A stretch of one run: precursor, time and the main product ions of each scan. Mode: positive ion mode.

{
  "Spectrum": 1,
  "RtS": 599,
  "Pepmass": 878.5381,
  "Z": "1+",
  "peak_mz": [86.0969, 104.1073, 124.9998, 184.0732, 860.5290, 878.5381],
  "abundance": [112, 25, 54, 999, 25, 261]
}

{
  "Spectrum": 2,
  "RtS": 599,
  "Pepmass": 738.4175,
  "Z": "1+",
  "peak_mz": [60.0816, 86.0970, 104.1074, 125.0000, 184.0733, 185.0765, 738.4203],
  "abundance": [22, 101, 26, 47, 999, 21, 135]
}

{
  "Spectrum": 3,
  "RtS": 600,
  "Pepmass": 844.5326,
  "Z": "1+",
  "peak_mz": [60.0816, 86.0969, 104.1073, 124.9998, 184.0732, 826.5222, 844.5323],
  "abundance": [25, 128, 23, 55, 999, 29, 287]
}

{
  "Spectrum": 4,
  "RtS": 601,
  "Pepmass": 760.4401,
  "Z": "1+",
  "peak_mz": [60.0816, 86.0970, 125.0001, 184.0734, 185.0770],
  "abundance": [33, 138, 65, 999, 84]
}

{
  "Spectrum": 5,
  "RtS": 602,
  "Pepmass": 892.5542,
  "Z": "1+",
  "peak_mz": [86.0969, 124.9999, 184.0733, 874.5393, 892.5486],
  "abundance": [115, 50, 999, 47, 276]
}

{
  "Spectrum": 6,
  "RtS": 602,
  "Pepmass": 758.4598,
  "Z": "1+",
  "peak_mz": [60.0816, 86.0970, 104.1072, 125.0000, 184.0734, 185.0769, 724.4542, 740.4498, 758.4592],
  "abundance": [24, 126, 23, 55, 999, 24, 23, 71, 121]
}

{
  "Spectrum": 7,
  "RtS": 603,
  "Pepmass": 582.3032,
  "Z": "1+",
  "peak_mz": [60.0817, 86.0970, 124.9999, 184.0733, 582.3022],
  "abundance": [21, 103, 43, 999, 426]
}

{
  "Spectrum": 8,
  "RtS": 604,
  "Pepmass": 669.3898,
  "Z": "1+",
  "peak_mz": [60.0816, 69.0455, 86.0970, 104.1077, 125.0001, 184.0733, 185.0772, 669.3969],
  "abundance": [39, 21, 197, 20, 70, 999, 63, 107]
}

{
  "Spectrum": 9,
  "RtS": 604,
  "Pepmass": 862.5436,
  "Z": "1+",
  "peak_mz": [60.0816, 86.0970, 104.1074, 125.0000, 184.0734, 844.5339, 862.5432],
  "abundance": [23, 114, 24, 50, 999, 36, 266]
}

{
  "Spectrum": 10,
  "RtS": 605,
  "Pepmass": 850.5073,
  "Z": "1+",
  "peak_mz": [60.0817, 71.0142, 86.0970, 104.1075, 125.0000, 184.0734, 185.0770, 186.0776, 832.5597],
  "abundance": [26, 23, 132, 26, 54, 999, 74, 28, 24]
}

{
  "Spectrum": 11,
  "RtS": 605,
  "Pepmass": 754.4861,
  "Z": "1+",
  "peak_mz": [60.0811, 86.0970, 125.0000, 184.0734, 185.0771, 754.4764],
  "abundance": [21, 118, 47, 999, 26, 138]
}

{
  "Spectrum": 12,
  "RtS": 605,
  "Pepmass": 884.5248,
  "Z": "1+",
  "peak_mz": [86.0970, 104.1074, 125.0000, 146.9818, 184.0734, 185.0770, 186.0777, 245.0184, 613.3710, 884.5252],
  "abundance": [287, 33, 52, 105, 999, 76, 35, 29, 223, 872]
}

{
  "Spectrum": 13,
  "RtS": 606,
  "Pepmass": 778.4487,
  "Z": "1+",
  "peak_mz": [60.0816, 86.0971, 104.1075, 125.0000, 184.0734, 185.0770, 778.4528],
  "abundance": [28, 132, 22, 58, 999, 47, 105]
}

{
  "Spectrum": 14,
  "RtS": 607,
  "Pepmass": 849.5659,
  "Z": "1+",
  "peak_mz": [60.0817, 86.0970, 104.1074, 125.0000, 184.0734, 185.0769, 186.0777, 831.5519, 849.5585],
  "abundance": [24, 124, 26, 54, 999, 128, 33, 57, 205]
}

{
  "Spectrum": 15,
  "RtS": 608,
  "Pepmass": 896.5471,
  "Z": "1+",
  "peak_mz": [86.0970, 124.9999, 184.0732, 185.0767, 862.5447, 878.5387, 896.5427],
  "abundance": [111, 48, 999, 23, 26, 58, 169]
}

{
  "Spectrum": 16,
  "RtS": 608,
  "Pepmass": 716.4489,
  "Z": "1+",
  "peak_mz": [60.0816, 86.0970, 104.1075, 125.0000, 184.0734, 185.0773, 716.4456],
  "abundance": [31, 119, 30, 56, 999, 36, 205]
}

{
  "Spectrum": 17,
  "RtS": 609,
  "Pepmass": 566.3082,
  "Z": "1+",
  "peak_mz": [60.0817, 86.0970, 125.0001, 184.0734, 566.3077],
  "abundance": [25, 106, 47, 999, 409]
}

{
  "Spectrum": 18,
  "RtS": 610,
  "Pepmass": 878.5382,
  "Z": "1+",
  "peak_mz": [86.0970, 104.1073, 124.9999, 184.0733, 860.5327, 878.5396],
  "abundance": [108, 26, 47, 999, 33, 238]
}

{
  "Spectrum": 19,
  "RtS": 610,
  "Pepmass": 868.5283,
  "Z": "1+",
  "peak_mz": [86.0970, 104.1073, 124.9999, 146.9817, 184.0733, 185.0770, 597.3776, 685.4633, 868.5253],
  "abundance": [199, 28, 62, 24, 999, 49, 25, 90, 341]
}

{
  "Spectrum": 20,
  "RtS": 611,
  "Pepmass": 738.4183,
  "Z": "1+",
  "peak_mz": [60.0817, 86.0970, 104.1074, 125.0000, 184.0733, 185.0769, 738.4235],
  "abundance": [21, 116, 21, 47, 999, 24, 120]
}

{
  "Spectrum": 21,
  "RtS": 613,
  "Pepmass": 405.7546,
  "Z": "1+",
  "peak_mz": [69.0456, 71.0861, 81.0707, 86.0970, 93.0706, 95.0861, 104.1074, 125.0001, 184.0734, 185.0771],
  "abundance": [32, 28, 32, 122, 34, 26, 36, 44, 999, 34]
}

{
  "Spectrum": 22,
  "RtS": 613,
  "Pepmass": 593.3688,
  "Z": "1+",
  "peak_mz": [60.0816, 69.0455, 86.0970, 104.1077, 125.0000, 184.0733, 185.0766, 241.1538, 587.3554, 593.3625],
  "abundance": [39, 48, 155, 35, 86, 999, 66, 28, 24, 119]
}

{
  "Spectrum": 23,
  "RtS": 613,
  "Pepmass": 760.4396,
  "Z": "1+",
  "peak_mz": [60.0816, 86.0970, 104.1074, 125.0000, 184.0734, 185.0770, 760.4421],
  "abundance": [25, 138, 20, 50, 999, 30, 172]
}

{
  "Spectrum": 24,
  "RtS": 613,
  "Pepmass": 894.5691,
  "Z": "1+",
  "peak_mz": [86.0969, 124.9998, 184.0731, 876.5515],
  "abundance": [108, 49, 999, 51]
}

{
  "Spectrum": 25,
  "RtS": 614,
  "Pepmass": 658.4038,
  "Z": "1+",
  "peak_mz": [60.0815, 69.0454, 86.0970, 104.1075, 124.9999, 184.0733, 185.0767, 658.4081],
  "abundance": [30, 23, 181, 38, 69, 999, 36, 134]
}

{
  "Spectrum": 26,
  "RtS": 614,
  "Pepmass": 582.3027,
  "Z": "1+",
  "peak_mz": [60.0817, 86.0970, 124.9999, 184.0733, 582.3018],
  "abundance": [27, 109, 52, 999, 400]
}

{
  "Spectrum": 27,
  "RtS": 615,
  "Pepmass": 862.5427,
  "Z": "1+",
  "peak_mz": [60.0816, 86.0969, 104.1073, 124.9998, 184.0733, 185.0767, 844.5331, 862.5422],
  "abundance": [23, 117, 24, 50, 999, 21, 43, 240]
}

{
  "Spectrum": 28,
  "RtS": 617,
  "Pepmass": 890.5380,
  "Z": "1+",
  "peak_mz": [86.0970, 104.1073, 125.0000, 184.0734, 872.5275, 890.5372],
  "abundance": [116, 24, 54, 999, 45, 264]
}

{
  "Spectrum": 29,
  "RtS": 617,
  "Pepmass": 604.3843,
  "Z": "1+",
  "peak_mz": [69.0445, 86.0970, 87.0437, 121.0648, 125.0001, 177.1274, 184.0734, 185.0773, 207.1017, 263.1636],
  "abundance": [41, 160, 82, 40, 59, 226, 999, 46, 71, 67]
}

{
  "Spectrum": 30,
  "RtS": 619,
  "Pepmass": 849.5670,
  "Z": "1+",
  "peak_mz": [60.0816, 86.0970, 104.1075, 125.0001, 184.0734, 185.0769, 186.0777, 831.5496, 849.5649],
  "abundance": [26, 118, 27, 53, 999, 121, 27, 35, 219]
}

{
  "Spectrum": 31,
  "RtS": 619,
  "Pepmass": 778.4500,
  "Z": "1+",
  "peak_mz": [60.0817, 86.0971, 104.1075, 125.0000, 184.0735, 185.0768, 778.4494],
  "abundance": [28, 139, 24, 56, 999, 42, 134]
}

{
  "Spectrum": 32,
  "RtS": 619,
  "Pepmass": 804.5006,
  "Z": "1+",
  "peak_mz": [60.0816, 86.0971, 104.1075, 125.0000, 184.0734, 185.0770, 804.4989],
  "abundance": [31, 148, 32, 58, 999, 31, 136]
}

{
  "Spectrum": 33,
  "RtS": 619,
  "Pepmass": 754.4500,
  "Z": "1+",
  "peak_mz": [60.0817, 86.0970, 104.1076, 125.0000, 184.0734, 185.0765],
  "abundance": [22, 121, 23, 51, 999, 30]
}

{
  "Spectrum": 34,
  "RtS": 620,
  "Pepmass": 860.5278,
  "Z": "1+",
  "peak_mz": [60.0816, 86.0970, 104.1074, 124.9999, 184.0733, 842.5177, 860.5286],
  "abundance": [24, 119, 26, 49, 999, 20, 285]
}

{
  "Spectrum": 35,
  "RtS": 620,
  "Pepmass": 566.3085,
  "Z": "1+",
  "peak_mz": [60.0816, 86.0970, 104.1074, 124.9999, 184.0734, 566.3078],
  "abundance": [23, 118, 23, 39, 999, 426]
}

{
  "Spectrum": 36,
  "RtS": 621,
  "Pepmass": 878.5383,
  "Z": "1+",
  "peak_mz": [86.0970, 104.1073, 124.9999, 184.0734, 860.5390, 878.5408],
  "abundance": [108, 23, 49, 999, 37, 233]
}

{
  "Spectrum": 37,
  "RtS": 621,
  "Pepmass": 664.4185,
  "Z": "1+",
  "peak_mz": [60.0817, 86.0970, 104.1077, 125.0001, 184.0734, 185.0771, 630.4116, 646.4073, 664.4196],
  "abundance": [30, 116, 23, 54, 999, 26, 31, 62, 111]
}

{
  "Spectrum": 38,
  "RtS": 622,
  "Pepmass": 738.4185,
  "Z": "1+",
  "peak_mz": [60.0816, 86.0970, 104.1074, 124.9999, 184.0734, 185.0770, 738.4135],
  "abundance": [26, 114, 25, 52, 999, 26, 155]
}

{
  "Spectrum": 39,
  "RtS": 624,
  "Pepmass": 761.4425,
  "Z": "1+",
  "peak_mz": [60.0817, 86.0970, 124.9999, 184.0733, 185.0768, 761.4456],
  "abundance": [23, 142, 63, 999, 70, 105]
}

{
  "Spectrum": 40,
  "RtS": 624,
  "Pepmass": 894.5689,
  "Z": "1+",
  "peak_mz": [86.0969, 124.9998, 184.0731, 860.5620, 876.5570, 894.5619],
  "abundance": [113, 52, 999, 22, 63, 180]
}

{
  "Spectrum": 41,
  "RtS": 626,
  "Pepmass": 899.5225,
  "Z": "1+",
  "peak_mz": [86.0970, 104.1074, 125.0001, 184.0734, 185.0769, 881.5161, 899.5231],
  "abundance": [133, 22, 52, 999, 113, 42, 246]
}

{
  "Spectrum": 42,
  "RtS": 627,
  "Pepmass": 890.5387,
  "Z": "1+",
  "peak_mz": [86.0970, 104.1074, 125.0000, 184.0734, 872.5306, 890.5378],
  "abundance": [119, 22, 53, 999, 32, 252]
}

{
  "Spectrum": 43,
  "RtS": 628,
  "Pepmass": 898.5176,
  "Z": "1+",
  "peak_mz": [86.0970, 104.1075, 124.9999, 184.0734, 185.0768, 186.0777, 880.5114, 898.5210],
  "abundance": [139, 21, 48, 999, 41, 22, 46, 235]
}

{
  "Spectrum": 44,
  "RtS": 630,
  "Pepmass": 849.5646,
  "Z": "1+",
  "peak_mz": [60.0816, 86.0970, 104.1074, 124.9999, 184.0734, 185.0769, 186.0779, 831.5415, 849.5571],
  "abundance": [30, 128, 23, 63, 999, 122, 35, 45, 171]
}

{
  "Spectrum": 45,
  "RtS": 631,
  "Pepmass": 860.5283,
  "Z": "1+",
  "peak_mz": [60.0816, 86.0969, 104.1073, 124.9998, 184.0732, 842.5168, 860.5286],
  "abundance": [23, 112, 24, 51, 999, 27, 241]
}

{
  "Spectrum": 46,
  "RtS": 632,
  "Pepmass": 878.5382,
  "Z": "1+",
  "peak_mz": [86.0970, 124.9999, 184.0733, 844.5374, 860.5400, 878.5468],
  "abundance": [115, 51, 999, 22, 53, 143]
}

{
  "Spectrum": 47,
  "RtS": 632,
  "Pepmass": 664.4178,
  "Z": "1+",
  "peak_mz": [60.0816, 86.0970, 124.9999, 184.0733, 630.4125, 646.4079, 664.4185],
  "abundance": [23, 107, 46, 999, 62, 95, 122]
}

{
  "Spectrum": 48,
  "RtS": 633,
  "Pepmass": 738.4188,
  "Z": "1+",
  "peak_mz": [60.0816, 71.0869, 86.0970, 104.1074, 124.9999, 184.0733, 185.0767, 738.4223],
  "abundance": [24, 22, 121, 23, 50, 999, 27, 174]
}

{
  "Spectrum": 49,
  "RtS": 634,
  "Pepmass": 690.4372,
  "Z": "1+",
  "peak_mz": [60.0816, 86.0970, 104.1073, 124.9999, 184.0733, 185.0771, 672.4233, 690.4305],
  "abundance": [26, 119, 20, 46, 999, 28, 71, 215]
}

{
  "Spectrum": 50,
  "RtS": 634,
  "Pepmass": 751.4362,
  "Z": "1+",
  "peak_mz": [86.0969, 184.0733, 242.1496, 539.7382, 711.0269, 724.0305],
  "abundance": [116, 999, 71, 68, 70, 93]
}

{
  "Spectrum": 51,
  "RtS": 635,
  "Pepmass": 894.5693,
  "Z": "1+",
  "peak_mz": [86.0969, 124.9998, 184.0732, 860.5621, 876.5575, 894.5612],
  "abundance": [111, 49, 999, 26, 69, 189]
}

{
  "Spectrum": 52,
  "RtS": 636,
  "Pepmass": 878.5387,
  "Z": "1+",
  "peak_mz": [86.0970, 104.1074, 124.9999, 184.0733, 185.0768, 186.0777, 862.5444],
  "abundance": [119, 20, 55, 999, 125, 48, 44]
}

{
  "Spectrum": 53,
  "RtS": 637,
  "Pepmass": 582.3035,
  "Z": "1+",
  "peak_mz": [60.0816, 86.0970, 124.9999, 184.0734, 582.3019],
  "abundance": [23, 106, 43, 999, 419]
}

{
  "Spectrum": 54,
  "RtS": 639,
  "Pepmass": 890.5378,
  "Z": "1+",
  "peak_mz": [86.0970, 104.1074, 125.0000, 184.0734, 185.0768, 890.5383],
  "abundance": [133, 26, 52, 999, 21, 261]
}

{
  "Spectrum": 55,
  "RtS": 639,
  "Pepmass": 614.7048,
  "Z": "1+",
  "peak_mz": [60.0817, 69.0457, 70.9931, 86.0970, 124.9999, 184.0734, 185.0773, 605.8928, 609.0359, 614.7022],
  "abundance": [33, 36, 72, 171, 80, 999, 45, 47, 35, 95]
}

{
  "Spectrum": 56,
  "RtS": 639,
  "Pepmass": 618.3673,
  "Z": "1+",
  "peak_mz": [60.0816, 86.0971, 104.1077, 125.0002, 184.0733, 185.0763],
  "abundance": [38, 166, 35, 62, 999, 49]
}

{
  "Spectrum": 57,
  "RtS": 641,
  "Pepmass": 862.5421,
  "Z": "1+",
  "peak_mz": [86.0970, 104.1073, 124.9999, 184.0733, 828.5360, 844.5339, 862.5431],
  "abundance": [118, 23, 51, 999, 21, 61, 199]
}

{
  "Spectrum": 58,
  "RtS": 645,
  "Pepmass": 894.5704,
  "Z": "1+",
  "peak_mz": [86.0970, 124.9999, 184.0733, 860.5613, 876.5581],
  "abundance": [107, 48, 999, 25, 65]
}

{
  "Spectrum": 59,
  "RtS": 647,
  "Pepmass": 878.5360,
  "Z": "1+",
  "peak_mz": [86.0970, 124.9999, 184.0733, 860.5472],
  "abundance": [112, 52, 999, 53]
}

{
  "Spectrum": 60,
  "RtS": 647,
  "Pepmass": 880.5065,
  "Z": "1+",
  "peak_mz": [86.0970, 104.1073, 124.9999, 184.0734, 185.0769, 186.0775, 862.5496],
  "abundance": [125, 24, 52, 999, 93, 32, 46]
}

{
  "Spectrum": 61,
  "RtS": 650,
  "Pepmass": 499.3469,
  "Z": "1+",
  "peak_mz": [60.0816, 86.0970, 87.1003, 124.9999, 184.0733, 185.0769, 186.0777, 187.0812, 481.3390, 499.3484],
  "abundance": [34, 118, 48, 42, 803, 416, 544, 128, 24, 999]
}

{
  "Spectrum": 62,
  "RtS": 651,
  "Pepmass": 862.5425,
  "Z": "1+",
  "peak_mz": [60.0816, 86.0970, 104.1073, 124.9999, 184.0733, 828.5379, 844.5336, 862.5439],
  "abundance": [24, 112, 24, 50, 999, 24, 54, 214]
}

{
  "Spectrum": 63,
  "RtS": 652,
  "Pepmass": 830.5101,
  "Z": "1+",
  "peak_mz": [60.0816, 86.0970, 104.1074, 124.9999, 184.0734, 185.0769, 812.5425],
  "abundance": [27, 130, 23, 51, 999, 36, 122]
}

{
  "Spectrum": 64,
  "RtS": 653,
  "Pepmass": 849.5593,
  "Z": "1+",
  "peak_mz": [60.0816, 86.0970, 87.1003, 104.1074, 125.0000, 184.0734, 185.0769, 186.0778, 831.5471, 849.5555],
  "abundance": [26, 129, 22, 26, 57, 999, 181, 90, 83, 217]
}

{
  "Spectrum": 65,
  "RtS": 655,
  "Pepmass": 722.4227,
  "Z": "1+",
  "peak_mz": [60.0816, 86.0970, 125.0000, 184.0734, 704.4130, 722.4239],
  "abundance": [23, 104, 47, 999, 35, 222]
}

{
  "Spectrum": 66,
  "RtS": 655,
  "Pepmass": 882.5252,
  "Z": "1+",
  "peak_mz": [86.0970, 104.1073, 124.9999, 184.0734, 185.0769, 848.5182, 864.5140, 882.5190],
  "abundance": [125, 20, 52, 999, 26, 25, 84, 180]
}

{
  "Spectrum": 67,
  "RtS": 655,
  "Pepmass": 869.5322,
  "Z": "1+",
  "peak_mz": [86.0970, 104.1074, 125.0000, 184.0734, 185.0769, 598.3812, 860.5245, 869.5316],
  "abundance": [154, 30, 61, 999, 59, 20, 28, 142]
}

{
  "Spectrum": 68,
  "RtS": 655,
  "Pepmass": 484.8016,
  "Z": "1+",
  "peak_mz": [71.0827, 86.0971, 125.0001, 184.0734, 185.0776, 239.1385, 293.1503, 449.2653, 467.2747, 484.8016],
  "abundance": [47, 187, 91, 999, 39, 62, 37, 91, 52, 429]
}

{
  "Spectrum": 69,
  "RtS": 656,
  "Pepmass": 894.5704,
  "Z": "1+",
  "peak_mz": [86.0970, 104.1073, 124.9999, 184.0733, 876.5566],
  "abundance": [115, 26, 51, 999, 38]
}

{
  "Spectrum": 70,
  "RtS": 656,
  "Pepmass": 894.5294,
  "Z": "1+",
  "peak_mz": [86.0970, 104.1074, 124.9999, 184.0734, 876.5566],
  "abundance": [120, 25, 51, 999, 41]
}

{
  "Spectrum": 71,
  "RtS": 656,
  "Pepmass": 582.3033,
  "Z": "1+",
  "peak_mz": [86.0970, 104.1072, 125.0000, 184.0733, 496.3398, 582.3017],
  "abundance": [104, 50, 36, 999, 21, 493]
}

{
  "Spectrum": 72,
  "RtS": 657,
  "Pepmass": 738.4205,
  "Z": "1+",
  "peak_mz": [60.0816, 70.9713, 86.0970, 125.0000, 184.0734, 185.0769, 738.4222],
  "abundance": [22, 50, 126, 32, 999, 23, 190]
}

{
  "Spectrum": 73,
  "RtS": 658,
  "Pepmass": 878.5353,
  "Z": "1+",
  "peak_mz": [86.0970, 104.1074, 125.0000, 184.0734, 860.5383],
  "abundance": [107, 21, 47, 999, 39]
}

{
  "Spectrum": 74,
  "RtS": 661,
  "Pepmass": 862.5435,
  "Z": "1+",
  "peak_mz": [60.0816, 86.0969, 104.1073, 124.9999, 184.0732, 828.5377, 844.5329, 862.5435],
  "abundance": [21, 113, 26, 54, 999, 23, 51, 199]
}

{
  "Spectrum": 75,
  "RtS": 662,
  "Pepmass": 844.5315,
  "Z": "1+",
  "peak_mz": [60.0816, 86.0970, 104.1074, 124.9999, 184.0734, 826.5219, 844.5333],
  "abundance": [25, 118, 24, 52, 999, 39, 274]
}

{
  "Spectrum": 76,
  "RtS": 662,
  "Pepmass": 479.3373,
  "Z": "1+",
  "peak_mz": [57.0707, 86.0970, 87.1001, 125.0000, 163.0153, 164.0192, 181.0260, 184.0735, 420.2573, 479.3325],
  "abundance": [14, 339, 62, 75, 120, 18, 15, 14, 47, 999]
}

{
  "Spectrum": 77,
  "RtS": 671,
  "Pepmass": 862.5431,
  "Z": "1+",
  "peak_mz": [60.0816, 86.0970, 104.1073, 124.9999, 184.0733, 828.5374, 844.5331, 862.5436],
  "abundance": [21, 112, 23, 50, 999, 25, 49, 202]
}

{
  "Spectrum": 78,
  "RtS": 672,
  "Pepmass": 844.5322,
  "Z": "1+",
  "peak_mz": [60.0816, 86.0970, 104.1074, 124.9999, 184.0734, 826.5229, 844.5333],
  "abundance": [24, 122, 22, 52, 999, 48, 239]
}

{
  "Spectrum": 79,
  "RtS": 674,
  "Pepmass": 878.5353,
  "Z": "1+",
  "peak_mz": [86.0970, 104.1074, 125.0000, 184.0735, 860.5333, 878.5440],
  "abundance": [112, 24, 51, 999, 22, 173]
}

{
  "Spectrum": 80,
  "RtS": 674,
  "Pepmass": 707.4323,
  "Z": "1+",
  "peak_mz": [60.0817, 86.0970, 104.1075, 124.9999, 184.0734, 185.0769, 673.4282, 689.4225, 707.4319],
  "abundance": [21, 107, 21, 57, 999, 137, 37, 95, 205]
}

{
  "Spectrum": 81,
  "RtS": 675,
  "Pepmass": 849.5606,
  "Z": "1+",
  "peak_mz": [60.0816, 86.0970, 104.1072, 125.0000, 184.0734, 185.0769, 186.0778, 831.5487, 849.5628],
  "abundance": [25, 128, 23, 58, 999, 147, 73, 56, 208]
}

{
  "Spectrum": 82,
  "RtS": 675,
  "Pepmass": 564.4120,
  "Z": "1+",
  "peak_mz": [60.0816, 86.0970, 104.1075, 124.9998, 184.0734, 491.3246, 564.4149],
  "abundance": [23, 107, 40, 41, 999, 58, 274]
}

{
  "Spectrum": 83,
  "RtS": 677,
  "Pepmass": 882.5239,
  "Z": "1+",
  "peak_mz": [86.0970, 104.1074, 124.9999, 184.0734, 185.0769, 864.5167, 882.5219],
  "abundance": [127, 23, 52, 999, 47, 50, 167]
}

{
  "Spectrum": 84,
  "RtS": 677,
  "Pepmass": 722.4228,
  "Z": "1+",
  "peak_mz": [60.0817, 86.0970, 104.1075, 125.0000, 184.0735, 722.4241],
  "abundance": [22, 108, 23, 45, 999, 255]
}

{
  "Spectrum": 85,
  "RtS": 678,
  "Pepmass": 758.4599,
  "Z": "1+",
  "peak_mz": [60.0816, 86.0970, 125.0000, 184.0734, 185.0768, 758.4634],
  "abundance": [26, 139, 58, 999, 27, 188]
}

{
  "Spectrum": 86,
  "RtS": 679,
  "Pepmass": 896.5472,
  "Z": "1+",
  "peak_mz": [86.0970, 104.1074, 125.0000, 184.0735, 185.0769, 878.5393, 896.5488],
  "abundance": [123, 21, 54, 999, 56, 34, 163]
}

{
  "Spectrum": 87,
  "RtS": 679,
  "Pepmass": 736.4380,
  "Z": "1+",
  "peak_mz": [60.0817, 86.0971, 104.1073, 125.0000, 184.0734, 185.0770, 702.4309, 718.4275, 736.4363],
  "abundance": [31, 128, 24, 40, 999, 39, 22, 35, 109]
}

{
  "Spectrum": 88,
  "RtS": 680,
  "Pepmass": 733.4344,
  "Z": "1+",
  "peak_mz": [60.0817, 86.0970, 104.1075, 125.0000, 184.0734, 185.0769, 715.4418, 724.4240, 733.4379],
  "abundance": [30, 150, 29, 60, 999, 72, 21, 21, 113]
}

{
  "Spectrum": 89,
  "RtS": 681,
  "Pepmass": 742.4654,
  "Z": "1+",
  "peak_mz": [60.0817, 86.0970, 125.0000, 184.0734, 185.0768, 742.4629],
  "abundance": [30, 135, 58, 999, 31, 188]
}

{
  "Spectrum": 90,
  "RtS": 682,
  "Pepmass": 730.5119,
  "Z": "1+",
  "peak_mz": [60.0816, 67.0551, 81.0706, 86.0970, 93.0704, 125.0001, 125.0961, 184.0734, 185.0768, 227.1282],
  "abundance": [27, 33, 27, 130, 22, 62, 25, 999, 44, 30]
}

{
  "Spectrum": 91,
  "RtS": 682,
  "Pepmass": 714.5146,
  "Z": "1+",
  "peak_mz": [60.0816, 67.0550, 86.0970, 104.1075, 109.1013, 125.0000, 184.0734, 185.0769, 227.1278, 351.2526],
  "abundance": [34, 34, 135, 39, 27, 60, 999, 52, 33, 31]
}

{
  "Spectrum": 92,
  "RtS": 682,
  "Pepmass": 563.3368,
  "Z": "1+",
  "peak_mz": [60.0818, 69.0455, 86.0970, 104.1076, 125.0002, 184.0734, 185.0774, 293.1500, 557.3357, 563.3382],
  "abundance": [27, 47, 162, 42, 75, 999, 42, 26, 27, 126]
}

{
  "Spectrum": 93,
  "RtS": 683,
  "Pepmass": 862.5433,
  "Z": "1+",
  "peak_mz": [60.0816, 86.0970, 104.1074, 124.9999, 184.0734, 828.5383, 844.5329, 862.5435],
  "abundance": [21, 117, 24, 55, 999, 24, 46, 206]
}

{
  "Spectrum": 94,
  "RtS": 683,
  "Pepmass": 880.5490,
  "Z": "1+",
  "peak_mz": [86.0970, 104.1074, 124.9999, 184.0734, 185.0768, 186.0777, 862.5420, 880.5523],
  "abundance": [120, 24, 53, 999, 75, 24, 37, 183]
}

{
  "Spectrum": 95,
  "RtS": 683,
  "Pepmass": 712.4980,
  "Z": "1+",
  "peak_mz": [60.0818, 86.0971, 104.1075, 125.0001, 184.0734, 185.0768, 227.1277, 293.2110, 367.2465, 643.4592],
  "abundance": [27, 161, 31, 64, 999, 53, 33, 82, 28, 31]
}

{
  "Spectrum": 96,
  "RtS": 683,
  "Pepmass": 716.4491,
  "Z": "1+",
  "peak_mz": [60.0818, 86.0971, 104.1075, 125.0000, 184.0735, 185.0769, 716.4476],
  "abundance": [22, 133, 26, 53, 999, 29, 224]
}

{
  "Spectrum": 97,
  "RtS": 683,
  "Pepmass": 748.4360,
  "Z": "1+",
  "peak_mz": [60.0816, 86.0971, 104.1075, 125.0000, 184.0734, 185.0770],
  "abundance": [23, 121, 25, 55, 999, 40]
}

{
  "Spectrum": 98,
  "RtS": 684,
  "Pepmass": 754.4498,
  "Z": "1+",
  "peak_mz": [60.0816, 86.0971, 104.1073, 125.0000, 184.0734, 185.0771, 754.4487],
  "abundance": [21, 119, 25, 49, 999, 38, 142]
}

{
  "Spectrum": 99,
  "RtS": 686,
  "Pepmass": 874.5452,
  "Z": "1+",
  "peak_mz": [86.0970, 104.1074, 125.0000, 184.0734, 185.0770, 857.5353],
  "abundance": [142, 26, 68, 999, 78, 30]
}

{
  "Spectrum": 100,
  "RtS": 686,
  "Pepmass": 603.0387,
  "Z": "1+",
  "peak_mz": [60.0819, 69.0456, 71.0801, 86.0970, 104.1074, 125.0001, 184.0734, 185.0770, 597.3699, 603.0371],
  "abundance": [33, 40, 50, 174, 34, 73, 999, 60, 33, 90]
}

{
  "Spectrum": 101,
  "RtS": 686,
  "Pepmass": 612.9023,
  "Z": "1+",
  "peak_mz": [60.0816, 69.0456, 86.0970, 104.1071, 125.0001, 184.0734, 185.0769, 239.1392, 241.1534, 612.8964],
  "abundance": [45, 47, 186, 48, 84, 999, 49, 30, 26, 100]
}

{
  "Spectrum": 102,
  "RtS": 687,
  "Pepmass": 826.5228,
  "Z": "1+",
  "peak_mz": [60.0816, 86.0970, 104.1073, 125.0000, 184.0734, 826.5230],
  "abundance": [28, 138, 23, 58, 999, 320]
}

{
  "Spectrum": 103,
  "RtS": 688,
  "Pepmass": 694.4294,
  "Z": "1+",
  "peak_mz": [60.0817, 71.0680, 86.0970, 104.1074, 125.0000, 184.0734, 185.0774, 694.4280],
  "abundance": [26, 24, 100, 22, 42, 999, 25, 221]
}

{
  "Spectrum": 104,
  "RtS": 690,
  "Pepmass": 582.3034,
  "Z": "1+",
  "peak_mz": [60.0817, 86.0970, 125.0001, 184.0734, 239.1390, 582.3036],
  "abundance": [28, 118, 50, 999, 27, 411]
}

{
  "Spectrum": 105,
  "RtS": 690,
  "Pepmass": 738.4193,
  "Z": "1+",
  "peak_mz": [60.0817, 86.0971, 104.1074, 125.0000, 184.0734, 185.0771, 738.4240],
  "abundance": [26, 114, 23, 44, 999, 24, 185]
}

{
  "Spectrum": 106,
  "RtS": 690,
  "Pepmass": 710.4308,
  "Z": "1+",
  "peak_mz": [60.0814, 86.0970, 104.1074, 125.0002, 184.0734, 185.0768, 527.3735, 701.4220, 710.4310],
  "abundance": [22, 162, 23, 67, 999, 51, 32, 24, 203]
}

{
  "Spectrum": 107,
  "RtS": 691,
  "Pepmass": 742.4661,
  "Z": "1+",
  "peak_mz": [60.0816, 86.0970, 125.0001, 184.0734, 185.0771, 742.4643],
  "abundance": [25, 132, 50, 999, 26, 235]
}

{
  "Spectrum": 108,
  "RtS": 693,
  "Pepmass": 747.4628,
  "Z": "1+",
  "peak_mz": [60.0817, 86.0970, 104.1077, 125.0001, 184.0734, 185.0770, 747.4633],
  "abundance": [33, 152, 28, 67, 999, 86, 143]
}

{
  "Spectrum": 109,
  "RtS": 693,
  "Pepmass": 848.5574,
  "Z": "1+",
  "peak_mz": [60.0816, 86.0970, 104.1074, 124.9999, 184.0734, 185.0768, 186.0777, 830.5450, 848.5563],
  "abundance": [27, 136, 26, 59, 999, 137, 52, 29, 310]
}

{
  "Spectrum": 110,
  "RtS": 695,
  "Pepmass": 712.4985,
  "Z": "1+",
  "peak_mz": [67.0550, 71.0864, 86.0971, 125.0000, 184.0734, 185.0772, 227.1275, 293.2110, 367.2483, 643.4543],
  "abundance": [38, 44, 169, 70, 999, 52, 52, 136, 51, 49]
}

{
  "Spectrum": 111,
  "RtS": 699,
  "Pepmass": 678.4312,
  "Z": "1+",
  "peak_mz": [60.0815, 71.0783, 86.0970, 125.0001, 184.0733, 185.0770, 186.0782, 660.4242, 678.4383],
  "abundance": [27, 47, 137, 46, 999, 52, 25, 25, 190]
}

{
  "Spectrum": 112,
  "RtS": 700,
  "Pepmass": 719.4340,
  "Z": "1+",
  "peak_mz": [60.0816, 86.0971, 104.1074, 125.0001, 184.0735, 185.0771, 604.5389, 710.4258],
  "abundance": [32, 161, 27, 63, 999, 72, 55, 20]
}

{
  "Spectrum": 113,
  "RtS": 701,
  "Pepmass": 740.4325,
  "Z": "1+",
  "peak_mz": [60.0817, 86.0970, 104.1076, 125.0000, 184.0734, 185.0769, 740.4336],
  "abundance": [25, 132, 22, 48, 999, 30, 195]
}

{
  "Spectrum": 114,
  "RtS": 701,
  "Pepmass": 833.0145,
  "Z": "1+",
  "peak_mz": [60.0816, 86.0970, 104.1074, 125.0000, 184.0735, 185.0769, 186.0778, 814.5464],
  "abundance": [29, 141, 24, 65, 999, 101, 34, 36]
}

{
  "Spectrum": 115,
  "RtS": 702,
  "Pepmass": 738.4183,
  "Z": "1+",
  "peak_mz": [60.0817, 71.0175, 86.0970, 125.0000, 184.0734, 738.4225],
  "abundance": [25, 25, 131, 44, 999, 187]
}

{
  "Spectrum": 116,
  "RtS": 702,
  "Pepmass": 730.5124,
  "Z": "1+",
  "peak_mz": [60.0816, 67.0551, 81.0706, 86.0970, 93.0705, 95.0860, 109.1017, 125.0000, 184.0734, 185.0766],
  "abundance": [25, 40, 31, 138, 24, 30, 31, 56, 999, 43]
}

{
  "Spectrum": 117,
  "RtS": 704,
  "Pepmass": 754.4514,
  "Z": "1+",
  "peak_mz": [60.0816, 86.0970, 104.1076, 125.0000, 146.9816, 184.0734, 185.0769, 513.3557],
  "abundance": [23, 150, 26, 58, 34, 999, 46, 47]
}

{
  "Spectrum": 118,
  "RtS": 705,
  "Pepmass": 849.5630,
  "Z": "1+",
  "peak_mz": [60.0816, 86.0970, 104.1074, 125.0000, 184.0734, 185.0768, 186.0778, 831.5488, 849.5635],
  "abundance": [25, 129, 22, 57, 999, 146, 63, 26, 199]
}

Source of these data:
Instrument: Q Exactive
Method: reverse phase LC, Q Exactive, positive mode
Run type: standard
Material: lipid standard mix
Dataset: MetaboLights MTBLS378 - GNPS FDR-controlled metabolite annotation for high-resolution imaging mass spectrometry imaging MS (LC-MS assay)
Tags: GNPS Metabolomics MetaboLights
